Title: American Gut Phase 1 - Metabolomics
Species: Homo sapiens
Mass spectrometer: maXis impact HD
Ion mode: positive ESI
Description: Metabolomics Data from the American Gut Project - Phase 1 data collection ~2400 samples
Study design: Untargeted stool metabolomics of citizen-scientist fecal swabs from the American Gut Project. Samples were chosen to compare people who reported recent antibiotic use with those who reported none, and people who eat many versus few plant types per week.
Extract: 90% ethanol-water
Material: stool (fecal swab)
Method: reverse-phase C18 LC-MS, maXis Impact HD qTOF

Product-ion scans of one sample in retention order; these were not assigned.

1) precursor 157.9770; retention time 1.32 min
87.006 11
106.968 12
106.992 30
114.969 9
116.975 9
120.954 8
125.003 100
126.001 5
135.024 11
139.121 12
143.056 8
153.955 11
156.102 8

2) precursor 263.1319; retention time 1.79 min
156.998 10
164.928 11
178.162 14
205.087 6
216.871 6
217.108 12
245.008 9
258.977 9
261.132 100
263.135 34

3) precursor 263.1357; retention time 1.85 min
87.044 3
110.012 3
139.018 2
173.838 4
181.953 2
238.951 2
248.146 2
251.931 2
252.780 2
257.035 2
261.131 100
263.135 24

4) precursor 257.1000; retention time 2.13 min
148.901 6
166.935 6
206.916 8
222.949 8
223.933 8
234.967 27
235.049 7
239.096 8
247.041 9
257.099 100

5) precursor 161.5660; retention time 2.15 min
84.962 15
126.044 91
127.031 30
127.059 33
135.049 31
137.012 17
139.054 32
139.994 17
148.060 100

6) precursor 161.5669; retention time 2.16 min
100.992 40
119.975 10
120.041 22
122.040 12
126.043 80
127.036 19
135.048 31
138.985 12
139.051 52
139.983 20
146.016 15
148.055 100
151.027 17

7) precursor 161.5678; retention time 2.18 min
91.026 22
101.082 17
113.035 24
119.002 12
126.043 100
137.990 16
138.014 14
139.052 80
139.981 27
141.974 15
145.018 18
147.044 20
148.066 17

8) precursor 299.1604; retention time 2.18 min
87.046 2
89.060 28
103.040 8
104.046 2
133.087 29
175.096 3
177.113 14
195.126 2
239.145 3
283.175 100
284.177 9
297.154 4

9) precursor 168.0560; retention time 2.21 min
79.049 5
84.945 5
84.961 34
100.989 8
102.971 4
105.045 6
126.040 14
134.976 7
135.049 7
139.051 13
144.966 13
145.017 4
146.054 6
148.057 25
149.058 8
149.140 9
149.904 4
168.054 100

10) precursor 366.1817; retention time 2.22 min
180.980 18
183.011 19
189.044 13
257.137 10
257.173 10
280.880 16
319.112 11
325.054 12
347.168 100
348.165 54
366.180 90

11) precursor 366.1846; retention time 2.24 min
85.103 13
152.073 10
179.026 13
185.966 20
209.041 9
250.936 10
269.038 8
277.343 14
285.053 12
298.838 19
301.864 15
318.880 22
319.099 15
321.119 13
326.889 12
330.984 9
340.880 22
347.126 15
347.167 100
349.008 10
349.179 12
363.155 8

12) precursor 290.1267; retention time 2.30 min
96.094 55
142.952 40
166.098 90
212.989 57
227.207 100
231.057 62
242.883 67
259.925 82
263.078 80
285.348 65

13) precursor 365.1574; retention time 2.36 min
305.158 8
306.161 3
363.163 100
365.159 32

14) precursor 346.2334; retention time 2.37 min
89.060 54
133.086 43
134.090 3
177.113 22
178.116 4
183.079 2
221.138 5
239.146 4
283.174 5
327.201 100
328.206 32
329.205 7
344.229 6

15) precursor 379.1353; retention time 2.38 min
91.054 4
115.960 6
163.042 5
189.047 5
236.923 5
239.152 6
243.936 5
246.941 6
249.114 5
251.075 5
254.934 7
291.113 6
292.057 4
315.377 4
319.137 24
320.149 7
321.127 5
337.096 5
357.026 10
375.899 6
377.143 94
379.132 100

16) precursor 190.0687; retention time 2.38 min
98.983 8
102.949 6
103.027 7
125.022 8
139.051 30
139.984 6
147.040 10
148.060 19
159.034 6
161.065 46
163.032 10
164.981 5
166.976 5
167.979 8
168.974 9
190.067 100

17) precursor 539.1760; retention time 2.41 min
234.131 8
278.052 7
289.930 7
306.997 7
313.832 10
355.240 8
363.055 7
367.036 8
380.995 7
400.889 7
419.223 21
420.241 15
437.229 10
438.288 9
464.884 9
481.204 8
517.997 7
523.247 8
536.299 7
537.060 7
537.159 9
539.181 100

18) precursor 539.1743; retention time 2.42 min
79.025 5
133.102 4
205.013 4
234.041 6
243.119 4
266.111 5
272.764 7
275.091 5
285.001 4
343.000 5
349.980 4
403.158 5
419.231 17
420.227 6
437.237 8
453.091 4
459.230 5
493.186 6
505.512 4
511.825 6
537.160 4
539.180 100

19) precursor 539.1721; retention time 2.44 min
79.022 6
137.097 4
143.010 4
155.059 4
169.027 4
171.063 5
177.112 5
234.123 5
243.060 3
251.061 3
286.988 3
287.149 4
339.083 3
345.134 3
379.068 4
380.902 4
419.226 19
420.235 13
437.236 11
497.028 4
500.600 4
539.176 100

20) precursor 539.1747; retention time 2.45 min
86.098 4
151.033 3
173.081 3
193.092 6
195.018 4
239.086 5
246.935 4
331.212 4
379.760 4
392.750 3
406.040 4
409.073 5
419.228 24
435.876 4
440.246 4
483.071 5
484.371 5
496.575 4
498.979 4
535.138 5
537.227 5
539.175 100

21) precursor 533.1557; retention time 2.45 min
147.080 7
163.025 8
201.002 7
231.002 7
233.065 10
255.099 7
292.946 6
323.222 6
356.676 6
383.170 9
429.006 7
437.235 100
438.239 21
446.041 6
449.025 9
451.222 6
452.546 8
453.202 8
453.218 10
499.142 6
505.443 6
533.158 24

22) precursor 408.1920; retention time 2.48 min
140.066 2
179.989 3
223.983 3
278.089 2
336.978 2
337.903 2
344.070 3
349.182 4
360.020 2
360.973 2
363.159 18
374.858 3
386.945 2
408.194 100

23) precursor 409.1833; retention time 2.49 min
383.991 2
407.188 100
409.183 67

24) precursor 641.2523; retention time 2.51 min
89.061 29
133.086 26
134.087 2
156.011 14
177.113 12
271.032 16
272.036 3
327.202 4
371.228 100
372.232 15
373.227 3

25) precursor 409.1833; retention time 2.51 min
349.183 14
407.189 100
409.186 25

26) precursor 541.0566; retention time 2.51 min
108.042 3
156.012 56
157.016 6
271.032 100
272.037 10
273.028 10

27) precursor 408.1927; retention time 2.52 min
231.086 3
349.184 61
350.188 8
351.188 4
408.191 100

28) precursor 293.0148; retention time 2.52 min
146.060 5
165.025 8
172.018 6
206.064 4
208.979 4
250.930 6
291.178 4
293.016 100

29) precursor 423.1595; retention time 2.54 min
141.956 3
154.945 5
171.140 4
177.040 3
233.961 5
234.086 4
259.032 5
265.095 4
272.025 4
279.059 3
282.962 4
321.118 4
331.138 5
332.216 3
345.152 6
363.133 5
363.165 16
364.170 4
374.310 3
379.135 3
421.168 95
423.160 100

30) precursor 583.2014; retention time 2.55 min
160.914 3
169.080 3
239.084 3
254.078 3
271.026 3
353.203 5
375.191 3
411.128 3
459.962 3
463.256 12
464.256 5
479.739 4
485.016 3
486.972 3
504.249 3
515.997 3
516.453 3
549.012 3
549.150 3
554.815 5
581.178 7
583.203 100
